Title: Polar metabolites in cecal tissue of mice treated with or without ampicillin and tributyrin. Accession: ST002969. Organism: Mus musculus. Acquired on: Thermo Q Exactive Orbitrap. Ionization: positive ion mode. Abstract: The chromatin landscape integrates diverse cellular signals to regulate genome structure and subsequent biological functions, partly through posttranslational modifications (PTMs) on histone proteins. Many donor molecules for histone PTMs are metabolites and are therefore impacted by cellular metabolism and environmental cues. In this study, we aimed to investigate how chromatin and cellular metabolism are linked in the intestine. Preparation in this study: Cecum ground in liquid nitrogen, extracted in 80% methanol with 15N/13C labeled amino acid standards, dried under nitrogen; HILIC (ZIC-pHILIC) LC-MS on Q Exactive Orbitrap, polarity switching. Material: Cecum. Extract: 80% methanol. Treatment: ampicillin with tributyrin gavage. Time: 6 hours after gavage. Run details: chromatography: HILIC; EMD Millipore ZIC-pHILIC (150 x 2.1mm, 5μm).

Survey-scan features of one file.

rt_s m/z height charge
460 664.332 7.3e6 1
461 325.179 1.2e6 1
461 194.085 9.1e5 1
462 686.314 2.2e6 1
463 465.206 7.1e5 1
467 153.139 7.2e5 1
469 166.072 1.3e6 1
471 158.118 3.0e6 1
477 130.159 2.0e6 1
482 61.040 4.8e7 1
484 121.072 2.1e6 -
486 218.139 5.8e6 1
494 229.155 2.6e6 1
498 166.123 1.7e6 1
500 295.066 8.1e5 -
502 273.084 1.6e6 1
502 138.043 1.5e6 -
503 137.046 1.0e8 1
505 159.028 3.6e6 -
505 175.002 3.4e6 -
505 240.109 2.0e6 1
509 298.115 8.7e5 1
511 503.119 2.9e6 1
513 144.102 5.5e6 1
515 76.076 1.9e6 1
521 239.139 9.6e5 1
530 112.050 5.1e6 1
530 228.098 1.0e6 1
534 184.064 1.9e6 -
536 127.073 1.2e6 -
538 85.028 1.2e6 -
538 241.155 7.6e5 -
540 134.027 1.3e6 1
542 262.165 1.1e6 1
544 171.113 3.3e6 1
544 194.085 1.7e6 -
544 102.128 1.1e6 -
544 216.098 8.4e5 -
546 172.097 1.1e6 -
548 166.086 6.6e7 1
548 120.081 1.2e7 1
548 175.110 8.4e5 -
549 176.113 1.0e7 -
549 129.104 1.3e6 -
549 250.051 8.3e5 -
551 59.073 1.3e6 -
551 118.122 8.8e5 -
553 204.123 4.9e8 1
553 118.086 1.7e8 1
553 85.028 4.1e6 1
553 58.065 2.9e6 -
553 321.202 8.8e5 -
553 119.083 7.6e5 -
555 72.980 1.7e6 -
555 90.091 7.3e5 -
561 146.118 5.1e7 1
561 87.044 2.5e6 -
563 220.118 1.0e7 1
565 114.066 9.6e5 -
567 132.102 1.8e8 1
567 86.096 4.6e7 1
567 139.119 1.2e7 -
567 92.110 3.0e6 -
567 130.086 1.6e6 1
567 173.129 1.2e6 -
567 133.099 7.2e5 -
568 90.091 5.6e6 1
568 202.119 8.9e5 1
573 493.281 1.3e6 1
575 613.283 9.9e5 1
576 122.096 1.5e7 1
578 86.060 1.1e6 1
578 144.618 1.1e6 -
578 537.169 2.3e6 1
580 137.046 3.9e7 1
580 269.088 1.6e7 1
580 190.107 1.6e6 -
580 100.112 1.3e6 -
580 165.076 8.2e5 1
580 559.151 2.0e6 1
582 307.044 1.5e6 -
582 575.125 7.9e5 1
586 291.070 1.2e6 1
586 152.057 9.0e5 -
587 248.149 2.3e7 1
587 268.104 7.5e5 -
591 132.102 1.6e8 1
591 86.096 4.9e7 1
591 139.119 1.4e7 1
591 138.055 5.4e6 1
591 69.070 9.6e5 -
591 167.093 9.2e5 -
593 92.110 3.9e6 -
599 222.097 1.1e6 1
605 162.076 1.1e7 1
605 204.087 1.5e6 1
605 86.060 1.3e6 -
605 224.113 1.1e6 -
605 116.070 9.9e5 1
605 132.066 7.6e5 -
607 173.129 1.7e6 1
607 141.066 9.9e5 1
607 446.196 7.4e5 1
608 113.107 2.2e6 1
608 160.133 1.9e6 1
608 162.112 7.9e5 1
612 114.055 1.2e6 1
612 132.066 1.1e6 1
614 129.139 9.4e5 1
614 236.149 7.4e5 1
616 88.112 2.4e6 1
616 266.075 8.0e5 1
616 487.179 3.5e6 1
618 112.050 5.5e6 1
618 244.093 5.2e6 1
618 294.155 1.8e6 -
618 129.102 1.6e6 -
618 148.097 1.4e6 -
620 144.982 9.6e5 -
620 123.055 8.0e5 -
624 178.134 7.8e6 1
626 108.081 3.6e6 1
628 104.070 1.9e7 1
628 189.123 4.1e6 1
629 282.120 3.1e6 1
629 138.049 1.3e6 -
631 150.058 6.7e7 1
631 156.072 1.2e7 -
631 133.032 8.3e6 1
631 104.053 6.6e6 1
631 109.063 9.8e5 -
631 102.055 7.6e5 -
633 205.097 1.4e7 1
633 188.071 4.5e6 1
633 166.072 1.0e6 1
635 212.095 1.7e7 1
635 144.982 7.2e5 -
639 148.133 1.1e6 1
641 115.123 1.4e6 1
643 198.124 6.1e6 1
645 130.086 1.0e7 1
647 148.097 1.7e6 1
647 123.055 7.9e5 -
649 74.096 4.7e6 1
652 59.061 1.1e6 -
654 250.051 3.1e6 -
654 160.097 2.1e6 -
656 87.092 8.4e5 -
660 116.070 3.0e8 1
660 118.086 6.2e7 1
660 122.084 2.4e7 -
660 72.081 1.1e7 1
660 70.065 1.0e7 1
660 100.112 5.5e6 1
660 124.100 2.7e6 -
660 143.118 1.4e6 -
660 117.068 1.1e6 -
660 75.075 9.4e5 -
660 121.081 8.6e5 -
660 157.097 8.2e5 -
660 327.158 7.4e5 -
660 77.091 7.1e5 -
662 72.982 2.9e6 -
662 58.065 2.9e6 -
666 104.107 1.5e9 1
666 105.110 8.2e7 1
666 207.207 1.3e6 -
666 59.073 9.9e5 -
668 58.065 3.8e6 -
670 101.107 8.9e5 -
672 265.112 1.2e6 -
672 203.139 1.2e6 -
674 60.081 4.1e7 1
675 86.096 2.1e6 -
677 322.055 1.4e6 1
677 87.092 1.0e6 -
677 126.102 9.0e5 -
679 212.095 1.1e7 1
679 171.113 2.4e6 1
679 234.077 2.1e6 1
679 284.099 1.7e6 1
679 136.062 9.9e5 -
679 152.057 7.9e5 -
679 306.081 7.8e5 1
681 267.134 1.6e6 1
681 198.087 1.1e6 -
681 164.092 8.6e5 1
685 90.091 4.6e7 1
685 170.092 7.1e6 1
685 91.095 2.0e6 1
685 73.065 9.3e5 -
689 146.081 4.3e6 1
689 144.982 3.6e6 -
689 148.097 1.6e6 1
689 146.980 1.5e6 -
689 204.123 1.1e6 -
691 88.076 2.1e6 -
691 187.108 1.6e6 1
695 162.112 1.2e8 1
695 106.086 1.5e7 1
697 160.133 4.8e7 1
697 137.071 3.6e6 1
697 58.065 9.0e5 -
701 59.061 3.0e7 1
702 146.118 1.3e7 1
704 280.139 1.0e6 1
706 189.123 1.3e6 1
706 136.062 1.0e6 -
708 122.081 1.9e7 1
708 189.087 7.6e5 1
710 190.107 2.7e6 1
720 224.113 2.1e6 1
726 118.086 2.7e7 1
726 100.076 1.8e6 -
726 134.081 9.2e5 1
726 87.044 7.6e5 -
728 104.070 1.4e7 1
728 182.081 1.2e7 1
728 205.068 5.1e6 1
728 192.108 2.1e6 -
728 165.055 1.3e6 1
730 164.128 1.2e6 1
730 277.089 1.0e6 1
731 137.071 4.1e7 1
731 256.082 1.1e6 1
731 130.097 8.7e5 -
733 293.063 1.4e6 1
739 76.076 1.8e6 1
741 139.050 4.4e6 1
745 160.076 2.0e7 1
747 177.102 1.4e7 1
749 175.108 4.1e6 1
751 184.060 8.5e5 1
751 132.102 7.6e5 -
753 170.092 2.9e6 1
753 90.055 1.3e6 1
759 127.050 2.1e6 1
761 59.061 1.4e6 -
763 86.060 1.4e6 -
765 174.087 1.6e6 1
765 234.077 1.3e6 1
770 276.191 1.3e6 1
772 280.092 7.8e6 1
772 296.066 6.0e6 1
774 446.159 9.7e5 1
776 362.084 1.3e6 -
776 537.195 1.3e7 1
776 553.169 5.9e6 1
776 526.197 1.4e6 2
778 258.110 3.3e8 1
778 262.103 5.8e6 2
778 104.107 4.2e6 -
778 284.106 3.5e6 1
778 261.605 1.6e6 -
778 125.000 1.1e6 -
778 283.110 8.6e5 -
778 794.297 5.2e6 1
778 654.749 1.0e6 2
780 515.213 4.4e7 1
780 772.315 2.0e6 1
780 523.198 1.6e6 1
780 810.271 1.3e6 1
782 72.055 7.3e5 -
783 389.179 1.1e7 1
783 72.982 1.8e6 -
784 646.282 3.3e6 1
784 668.264 1.1e6 1
785 57.045 7.2e5 -
787 520.249 9.7e5 1
789 72.983 3.2e6 -
789 230.096 2.3e6 -
789 79.021 1.1e6 -
789 134.083 9.6e5 -
789 651.318 1.0e6 1
791 264.150 1.8e6 -
791 87.079 9.2e5 -
793 525.285 8.4e5 1
795 132.077 1.5e9 1
795 263.146 2.0e7 -
795 133.074 1.5e7 1
796 57.045 7.8e5 -
798 154.059 1.3e6 -
800 170.033 1.3e6 -
802 217.130 9.0e5 -
804 129.066 1.5e6 -
806 90.055 8.0e7 1
806 94.062 1.4e6 -
806 234.077 7.3e5 -
806 86.060 7.2e5 -
808 120.065 4.5e7 1
808 102.055 6.6e6 1
808 168.077 2.6e6 1
808 190.107 1.6e6 -
808 250.051 9.9e5 -
810 74.060 3.4e6 1
810 125.076 2.6e6 -
810 379.121 1.0e6 1
816 146.092 7.8e6 1
816 88.076 2.1e6 1
816 189.123 1.5e6 1
818 247.058 1.3e6 1
823 174.076 9.8e5 -
825 156.077 7.0e7 1
825 165.088 8.3e6 -
825 349.118 6.0e6 1
825 110.071 4.1e6 1
825 110.027 3.6e6 1
825 157.074 7.7e5 -
825 239.139 7.6e5 -
829 248.113 7.1e5 1
831 322.107 1.2e6 1
833 213.098 1.0e6 -
833 266.123 8.8e5 1
835 104.070 2.2e7 1
835 86.060 3.7e6 1
835 252.108 1.8e6 1
835 234.097 9.2e5 -
837 87.044 3.8e6 1
839 206.152 8.1e5 -
840 225.123 2.2e6 1
844 167.048 4.4e6 1
844 127.025 2.8e6 -
844 127.021 1.0e6 -
846 126.022 1.3e8 1
846 130.050 1.0e8 -
846 84.044 1.4e7 1
846 251.037 5.7e6 1
846 101.071 5.7e6 1
846 143.049 2.5e6 -
846 176.092 2.1e6 1
846 108.011 1.3e6 -
846 72.983 1.2e6 -
846 501.066 1.3e6 1
846 626.081 7.4e5 1
848 147.076 3.3e8 1
850 131.053 5.9e6 -
850 171.076 3.5e6 1
850 148.073 2.7e6 -
850 128.026 9.2e5 -
852 290.135 8.1e5 -
857 79.021 1.1e6 -
861 118.061 7.3e6 1
861 62.060 7.0e6 1
861 170.058 8.1e5 -
861 309.129 7.8e5 1
867 76.039 6.3e6 1
869 133.061 1.5e7 1
869 266.123 7.2e6 1
869 87.055 1.3e6 1
869 155.043 9.4e5 1
873 228.098 1.0e6 1
882 198.053 8.9e5 1
882 144.618 8.1e5 -
883 664.116 1.7e7 1
883 542.068 8.2e5 1
884 216.063 1.4e7 1
884 106.050 1.3e7 1
884 123.055 5.1e6 1
884 295.114 4.3e6 1
884 332.562 3.7e6 2
884 60.045 1.3e6 -
884 242.059 7.3e5 1
884 605.288 1.1e6 2
886 176.103 5.5e7 1
886 159.076 1.6e7 1
886 113.071 1.0e6 -
886 559.158 1.4e6 1
888 348.070 1.0e7 1
888 768.122 1.2e6 1
890 439.142 7.6e5 1
892 132.077 1.9e7 1
892 258.110 2.7e6 -
893 399.144 2.8e6 1
901 308.091 7.5e7 1
901 266.160 2.9e6 1
901 330.073 1.2e6 1
901 179.048 9.9e5 1
901 346.047 9.2e5 1
901 615.175 1.6e6 1
901 519.179 1.1e6 1
907 491.157 9.4e5 1
911 184.073 1.9e8 1
911 367.139 2.1e6 1
911 288.075 1.6e6 1
913 58.065 9.3e5 -
913 185.071 7.2e5 -
916 262.051 1.1e6 -
916 72.984 8.0e5 -
918 148.060 2.1e8 1
918 151.626 8.8e7 2
918 130.050 2.6e7 1
918 84.044 1.1e7 1
918 152.124 9.7e5 -
918 302.244 7.8e5 -
920 102.055 9.9e6 1
920 260.197 3.0e6 -
920 154.074 1.7e6 -
920 171.076 8.8e5 -
920 190.071 8.6e5 -
920 72.983 7.6e5 -
